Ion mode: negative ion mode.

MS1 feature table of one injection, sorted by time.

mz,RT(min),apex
180.897,19.00,4.1e0
105.933,19.01,5.1e0
117.933,19.02,5.0e0
566.721,19.02,3.0e0
217.860,19.03,2.2e1
162.893,19.03,1.8e1
134.989,19.03,1.2e1
164.890,19.03,8.1e0
422.783,19.03,4.1e0
328.796,19.03,2.0e0
178.922,19.05,3.0e0
699.705,19.05,2.0e0
190.930,19.07,2.5e1
162.985,19.07,1.2e1
500.709,19.07,3.0e0
178.922,19.07,3.0e0
305.875,19.07,3.0e0
102.949,19.08,3.3e1
173.875,19.08,2.5e1
183.020,19.08,1.8e1
145.928,19.09,1.1e1
144.894,19.09,4.4e0
158.894,19.10,1.1e1
263.869,19.11,1.2e1
656.711,19.11,2.0e0
128.934,19.12,6.7e0
206.979,19.14,1.5e1
174.884,19.14,1.1e1
192.890,19.14,2.0e0
116.928,19.15,1.8e1
217.862,19.15,1.6e1
218.869,19.15,1.5e1
574.678,19.15,5.1e0
135.900,19.15,3.0e0
147.936,19.15,2.0e0
100.957,19.16,3.0e0
180.976,19.16,3.0e0
448.783,19.16,2.0e0
311.835,19.16,2.0e0
103.919,19.18,1.7e1
